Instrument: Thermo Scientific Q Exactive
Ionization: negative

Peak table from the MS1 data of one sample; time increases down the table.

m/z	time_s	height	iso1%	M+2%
127.040	600	5.3e5	-	-
229.108	600	5.1e5	-	-
142.996	600	4.6e5	-	-
153.019	600	4.6e5	-	-
245.103	600	4.1e5	13	-
197.082	600	3.8e5	-	-
173.057	600	3.7e5	-	-
303.109	600	3.5e5	15	-
290.071	600	3.4e5	19	-
271.083	600	3.0e5	-	-
275.078	600	2.8e5	-	-
247.082	600	2.6e5	-	-
125.024	600	2.6e5	-	-
309.040	600	2.4e5	-	-
207.030	600	2.4e5	-	-
261.098	600	2.2e5	-	-
285.098	600	2.1e5	-	-
230.104	600	2.1e5	-	-
196.025	600	2.0e5	-	-
216.088	600	2.0e5	-	-
155.071	600	2.0e5	-	-
185.046	600	1.9e5	-	-
187.025	600	1.5e6	7	-
196.062	600	1.2e6	-	-
157.051	600	8.4e5	-	-
304.061	600	7.9e5	-	-
99.045	600	5.0e5	-	-
257.103	600	3.8e5	17	-
185.082	600	3.6e5	-	-
221.067	600	3.2e5	-	-
72.993	600	3.1e5	-	-
203.093	600	2.9e5	-	-
163.061	600	2.1e5	-	-
199.969	601	4.4e5	-	-
231.051	601	4.0e5	-	-
241.012	601	3.6e5	-	-
143.035	601	3.0e5	-	-
279.095	601	2.9e5	-	-
181.014	601	2.8e5	-	-
219.051	601	2.3e5	-	-
320.056	601	3.1e5	-	-
100.986	601	2.7e5	-	-
165.040	602	1.3e6	6	-
152.986	602	7.8e5	-	-
228.088	602	3.7e5	13	-
224.024	602	1.4e6	6	-
273.098	602	1.2e6	-	-
254.982	602	3.9e5	-	-
362.103	602	7.2e5	15	-
102.056	602	2.0e5	-	-
217.035	603	7.4e5	-	-
350.110	603	2.7e5	-	-
178.072	603	3.1e5	-	-
115.077	604	8.1e5	-	-
233.067	604	2.4e5	-	-
160.070	605	4.4e5	-	-
205.072	605	4.0e5	-	-
297.146	605	2.0e5	-	-
360.087	605	2.2e5	-	-
220.029	606	5.7e5	-	-
101.061	606	4.2e5	-	-
140.035	606	1.3e6	7	-
184.025	606	1.3e6	10	-
96.046	606	1.1e6	7	-
130.135	606	3.0e5	-	-
113.061	606	4.7e5	9	-
166.996	608	5.2e5	-	-
229.992	608	6.2e5	7	-
175.061	609	8.5e5	8	-
187.061	609	8.5e5	-	-
301.130	609	2.6e5	26	-
175.025	609	2.3e5	-	-
71.014	610	4.8e5	-	-
144.959	611	3.0e5	-	-
253.087	612	7.1e5	9	-
179.988	612	3.7e5	-	-
126.012	613	2.8e5	-	-
206.011	613	5.2e5	9	-
179.989	613	4.6e5	-	-
79.957	613	4.4e5	-	-
164.000	613	2.5e5	-	-
249.022	614	7.6e5	-	-
180.143	614	5.0e5	-	-
327.064	614	4.0e5	16	-
125.007	614	3.6e5	-	-
271.004	614	1.0e6	5	9
208.985	616	1.4e6	-	-
93.035	616	2.1e5	-	-
119.050	616	2.4e5	-	-
123.965	617	3.3e5	-	-
130.041	617	2.3e5	-	-
163.040	617	3.8e5	-	-
125.900	618	3.2e5	-	-
383.123	618	3.4e5	20	-
182.071	618	2.3e5	-	-
262.070	619	1.3e6	-	-
180.145	620	4.5e5	-	-
125.900	620	3.5e5	-	-
302.045	620	3.2e5	-	-
238.025	620	2.3e5	-	-
202.049	621	6.4e5	-	-
265.044	621	3.5e5	11	-
235.954	622	2.3e5	-	-
119.017	622	1.1e6	-	-
130.039	622	2.1e5	-	-
118.014	623	3.2e5	-	-
116.007	623	2.6e5	-	-
116.033	623	5.3e5	-	-
116.112	623	5.9e5	-	-
116.032	625	6.7e5	-	-
116.111	627	7.9e5	-	-
201.077	627	4.0e5	11	-
116.031	627	8.1e5	-	-
85.029	628	3.2e5	-	-
148.044	629	1.2e6	-	-
116.023	629	2.9e5	-	-
119.017	630	1.1e6	-	-
114.936	630	2.8e5	-	-
106.041	630	5.3e5	-	-
83.025	630	2.9e5	-	-
357.110	631	3.3e5	-	-
99.045	631	9.0e5	7	-
116.121	631	2.3e5	-	-
116.024	632	4.0e5	7	-
259.130	632	3.7e5	-	-
290.088	633	2.1e5	16	-
101.061	634	6.4e5	7	-
114.936	634	2.9e5	-	-
116.119	634	4.4e5	-	-
145.014	635	8.1e5	-	-
119.017	635	1.1e6	5	-
76.970	635	2.6e5	-	-
116.120	635	4.4e5	7	-
111.009	635	3.8e5	-	-
189.041	636	4.4e5	8	-
114.936	636	2.8e5	-	-
119.017	637	1.1e6	-	-
126.905	637	5.7e5	-	-
156.064	637	4.4e5	-	-
116.032	637	1.4e6	-	-
181.010	638	4.2e5	-	-
172.958	638	2.8e5	-	-
145.014	639	6.7e5	-	-
116.113	639	1.3e6	7	-
116.024	639	5.5e5	8	9
212.060	639	3.5e5	-	-
292.034	640	3.3e5	-	-
95.980	640	2.5e5	-	-
198.075	640	1.4e6	-	-
125.900	641	4.3e5	-	-
200.054	641	2.1e5	-	-
179.038	641	8.6e5	-	-
231.087	641	4.5e5	-	-
117.069	642	4.0e5	-	-
119.947	642	2.2e5	-	-
116.024	643	5.3e5	-	-
116.119	644	4.9e5	-	-
126.905	645	6.3e5	-	-
201.077	645	3.7e5	11	-
136.892	645	2.1e5	-	-
119.017	645	1.1e6	-	-
116.024	646	4.8e5	-	-
116.121	646	2.3e5	-	-
106.041	647	6.1e5	-	-
113.025	648	2.9e5	-	-
87.045	648	1.1e6	5	-
116.032	649	1.2e6	-	-
119.017	649	1.1e6	-	-
173.009	649	8.0e5	9	-
145.014	650	4.9e5	-	-
136.052	650	2.2e5	-	-
219.176	650	2.1e5	-	-
116.025	650	3.8e5	-	-
116.120	651	3.6e5	-	-
273.053	651	2.7e5	-	-
116.023	651	3.3e5	-	-
116.112	653	8.3e5	-	-
202.072	653	2.8e5	-	-
116.034	653	5.6e5	-	-
106.041	654	3.5e5	-	-
116.032	654	8.4e5	-	-
115.040	654	1.1e6	-	-
116.112	655	7.6e5	-	-
189.077	656	2.6e5	-	-
185.156	656	2.6e5	-	-
116.033	656	5.6e5	-	-
253.087	657	2.3e5	-	-
115.077	658	5.8e5	-	-
175.047	658	2.1e5	-	-
116.031	659	5.9e5	-	-
116.973	659	2.6e5	-	-
173.046	659	5.5e5	-	-
116.024	659	2.0e5	-	-
75.009	659	6.9e5	-	-
302.156	660	1.3e6	7	-
90.019	660	5.6e5	-	-
184.998	660	3.4e5	-	-
116.973	660	2.2e5	-	-
126.905	661	5.0e5	-	-
103.040	661	2.2e5	-	-
